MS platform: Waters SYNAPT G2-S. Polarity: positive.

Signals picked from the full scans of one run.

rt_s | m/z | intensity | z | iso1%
897 | 743.456 | 2.6e4 | 1 | 52
897 | 771.611 | 2.4e4 | 1 | 62
897 | 787.586 | 2.3e4 | 1 | 57
902 | 453.344 | 6.1e4 | - | -
908 | 579.533 | 1.6e5 | 1 | 34
908 | 619.527 | 7.2e4 | 1 | 39
908 | 605.547 | 6.2e4 | 1 | 37
908 | 719.517 | 5.4e4 | 1 | 47
908 | 341.304 | 4.8e4 | 1 | 21
908 | 645.540 | 4.2e4 | 1 | 37
908 | 635.499 | 2.4e4 | - | -
911 | 906.259 | 5.5e5 | 1 | 83
911 | 355.070 | 7.7e4 | - | -
911 | 429.088 | 6.9e4 | 1 | 38
911 | 721.594 | 4.4e4 | 1 | 46
914 | 815.699 | 2.8e5 | 1 | 47
914 | 310.310 | 1.6e5 | 1 | 19
914 | 594.585 | 1.0e5 | 1 | 38
914 | 616.565 | 6.9e4 | 1 | 39
914 | 328.321 | 5.2e4 | 1 | 25
914 | 632.538 | 3.1e4 | 1 | 58
917 | 264.269 | 3.9e4 | - | -
917 | 677.510 | 3.5e4 | 1 | 41
920 | 604.602 | 9.2e4 | - | -
920 | 383.317 | 5.9e4 | 1 | 24
920 | 644.595 | 5.7e4 | - | -
920 | 656.581 | 5.0e4 | 1 | 43
920 | 661.536 | 4.6e4 | 1 | 42
920 | 682.599 | 4.1e4 | 1 | 41
920 | 687.552 | 2.9e4 | 1 | 45
920 | 703.508 | 2.9e4 | 1 | 39
923 | 789.608 | 2.6e4 | 1 | 54
923 | 773.623 | 2.5e4 | 1 | 49
934 | 618.618 | 3.9e4 | - | -
937 | 607.566 | 1.8e5 | 1 | 38
937 | 647.557 | 9.8e4 | - | -
937 | 353.079 | 4.0e4 | 1 | 21
937 | 885.712 | 3.9e4 | 1 | 54
937 | 901.687 | 3.7e4 | 1 | 58
937 | 880.754 | 2.4e4 | 1 | 68
940 | 337.105 | 3.6e5 | 1 | 15
940 | 365.136 | 2.8e5 | 1 | 19
940 | 381.110 | 6.5e4 | 1 | 21
940 | 689.567 | 4.1e4 | 1 | 45
940 | 705.541 | 3.1e4 | 1 | 45
943 | 684.613 | 3.9e4 | 1 | 50
943 | 715.583 | 3.6e4 | 1 | 44
943 | 731.559 | 2.7e4 | 1 | 46
946 | 904.831 | 7.1e4 | 1 | 62
946 | 736.644 | 4.1e4 | 1 | 51
946 | 741.600 | 3.7e4 | 1 | 46
946 | 710.628 | 3.7e4 | 1 | 48
946 | 411.347 | 3.6e4 | 1 | 26
946 | 479.481 | 3.3e4 | 1 | 39
946 | 757.574 | 2.7e4 | 1 | 55
946 | 505.497 | 2.5e4 | - | -
946 | 721.476 | 2.4e4 | 1 | 52
949 | 1054.296 | 6.3e5 | 1 | 105
949 | 795.628 | 2.4e5 | - | -
949 | 632.634 | 1.1e5 | - | -
949 | 355.070 | 9.8e4 | 1 | 31
949 | 672.625 | 6.1e4 | - | -
949 | 930.848 | 5.6e4 | 1 | 67
949 | 835.597 | 2.6e4 | - | -
952 | 762.659 | 2.9e4 | 1 | 50
952 | 745.575 | 2.5e4 | - | -
952 | 767.611 | 2.3e4 | 1 | 54
955 | 729.599 | 3.5e4 | 1 | 49
955 | 724.643 | 3.4e4 | 1 | 49
959 | 750.658 | 6.2e4 | 1 | 50
959 | 913.741 | 5.1e4 | - | -
959 | 755.615 | 5.0e4 | 1 | 49
959 | 771.588 | 3.9e4 | 1 | 48
959 | 493.497 | 2.8e4 | 1 | 41
963 | 1128.315 | 7.0e5 | 1 | 106
963 | 429.088 | 6.2e4 | - | -
963 | 776.675 | 4.8e4 | 1 | 51
963 | 781.630 | 3.5e4 | 1 | 53
963 | 635.596 | 3.3e4 | 1 | 46
963 | 797.606 | 3.1e4 | - | -
966 | 743.615 | 1.1e5 | 1 | 46
966 | 759.589 | 8.3e4 | 1 | 47
966 | 906.847 | 8.1e4 | - | -
966 | 717.598 | 6.3e4 | 1 | 43
966 | 712.643 | 6.3e4 | 1 | 50
966 | 439.377 | 4.3e4 | 1 | 29
966 | 733.572 | 4.0e4 | 1 | 48
969 | 738.660 | 1.4e5 | 1 | 47
969 | 932.863 | 8.1e4 | 1 | 63
969 | 661.612 | 2.9e4 | 1 | 52
969 | 465.393 | 2.9e4 | 1 | 30
972 | 764.675 | 3.4e5 | 1 | 44
972 | 769.631 | 2.3e5 | 1 | 48
972 | 493.425 | 2.1e5 | 1 | 30
972 | 785.604 | 1.8e5 | 1 | 45
972 | 731.614 | 4.7e4 | 1 | 50
972 | 958.879 | 4.4e4 | 1 | 65
972 | 747.588 | 3.1e4 | 1 | 50
972 | 863.640 | 2.5e4 | - | -
975 | 790.691 | 2.8e5 | 1 | 45
975 | 519.441 | 1.4e5 | 1 | 32
975 | 795.646 | 1.4e5 | 1 | 48
975 | 760.862 | 1.3e5 | - | -
975 | 811.620 | 1.0e5 | 1 | 50
975 | 892.737 | 7.5e4 | 1 | 60
975 | 942.754 | 5.5e4 | - | -
975 | 726.659 | 5.5e4 | 1 | 49
975 | 913.668 | 3.5e4 | 1 | 59
975 | 897.694 | 3.2e4 | 1 | 58
975 | 649.612 | 3.2e4 | 1 | 46
978 | 752.675 | 2.6e5 | 1 | 42
978 | 918.753 | 2.1e5 | 1 | 58
978 | 757.631 | 1.5e5 | 1 | 45
978 | 481.425 | 1.5e5 | 1 | 29
978 | 533.529 | 1.3e5 | 1 | 36
978 | 944.768 | 1.1e5 | 1 | 61
978 | 773.605 | 9.9e4 | 1 | 46
978 | 355.070 | 9.5e4 | - | -
978 | 429.088 | 7.8e4 | - | -
978 | 939.683 | 7.8e4 | 1 | 64
978 | 507.513 | 7.4e4 | 1 | 38
978 | 923.709 | 6.7e4 | 1 | 63
978 | 816.705 | 6.4e4 | 1 | 56
978 | 281.051 | 5.5e4 | 1 | 25
978 | 965.698 | 4.5e4 | - | -
978 | 479.409 | 3.6e4 | 1 | 32
978 | 949.724 | 3.5e4 | - | -
978 | 821.662 | 3.1e4 | 1 | 56
978 | 341.018 | 3.0e4 | - | -
978 | 837.636 | 2.6e4 | 1 | 55
978 | 545.455 | 2.3e4 | 1 | 38
981 | 778.691 | 5.0e5 | 1 | 48
981 | 783.647 | 2.7e5 | 1 | 45
981 | 507.441 | 2.7e5 | 1 | 29
981 | 799.620 | 1.8e5 | 1 | 45
981 | 856.722 | 3.2e4 | 1 | 71
981 | 559.544 | 2.4e4 | - | -
984 | 804.706 | 3.0e5 | 1 | 48
984 | 809.661 | 1.5e5 | 1 | 48
984 | 533.456 | 1.4e5 | 1 | 33
984 | 825.636 | 1.1e5 | 1 | 51
984 | 163.075 | 9.2e4 | - | -
984 | 868.737 | 8.5e4 | 1 | 62
984 | 873.694 | 4.0e4 | 1 | 58
984 | 927.661 | 3.8e4 | 1 | 59
984 | 889.668 | 3.2e4 | 1 | 59
984 | 831.646 | 2.8e4 | 1 | 57
988 | 771.647 | 4.2e5 | 1 | 45
988 | 787.621 | 2.8e5 | 1 | 43
988 | 740.675 | 2.2e5 | 1 | 46
988 | 467.409 | 1.2e5 | 1 | 30
988 | 745.630 | 1.1e5 | 1 | 46
988 | 970.782 | 1.1e5 | - | -
988 | 761.604 | 7.6e4 | 1 | 45
988 | 663.627 | 5.9e4 | 1 | 45
988 | 830.721 | 5.7e4 | 1 | 53
988 | 547.544 | 2.7e4 | - | -
988 | 689.644 | 2.6e4 | 1 | 53
988 | 972.796 | 2.6e4 | - | -
988 | 960.893 | 2.5e4 | - | -
988 | 835.678 | 2.5e4 | 1 | 55
991 | 766.691 | 9.6e5 | 1 | 45
991 | 797.662 | 6.1e5 | 1 | 42
991 | 495.440 | 4.9e5 | 1 | 29
991 | 813.637 | 4.0e5 | 1 | 47
991 | 899.708 | 1.6e5 | 1 | 55
991 | 915.682 | 1.5e5 | 1 | 55
991 | 865.667 | 1.1e5 | 1 | 54
991 | 521.528 | 3.0e4 | 1 | 47
994 | 792.707 | 1.7e6 | 1 | 47
994 | 818.722 | 1.0e6 | 1 | 45
994 | 870.753 | 9.8e5 | 1 | 48
994 | 521.456 | 9.0e5 | 1 | 30
994 | 896.769 | 8.9e5 | - | -
994 | 894.753 | 6.7e5 | 1 | 57
994 | 844.738 | 4.7e5 | 1 | 50
994 | 823.678 | 2.5e5 | 1 | 51
994 | 875.709 | 2.2e5 | 1 | 53
994 | 901.724 | 2.1e5 | - | -
994 | 839.652 | 2.0e5 | 1 | 50
994 | 917.697 | 1.9e5 | - | -
994 | 891.682 | 1.8e5 | 1 | 55
994 | 599.503 | 1.7e5 | 1 | 39
994 | 849.694 | 1.4e5 | 1 | 51
994 | 853.726 | 1.2e5 | 1 | 57
994 | 775.620 | 6.4e4 | 1 | 44
994 | 977.796 | 4.4e4 | 1 | 64
994 | 285.242 | 4.3e4 | - | -
994 | 677.643 | 3.8e4 | 1 | 47
994 | 571.472 | 3.0e4 | - | -
994 | 873.762 | 2.3e4 | - | -
998 | 920.769 | 4.9e6 | 1 | 55
998 | 925.724 | 8.5e5 | 1 | 57
998 | 941.698 | 7.9e5 | 1 | 61
998 | 547.471 | 5.1e5 | 1 | 32
998 | 946.784 | 5.0e5 | 1 | 59
998 | 788.893 | 4.7e5 | 1 | 51
998 | 903.741 | 3.4e5 | - | -
998 | 754.691 | 2.7e5 | 1 | 46
998 | 967.713 | 1.1e5 | - | -
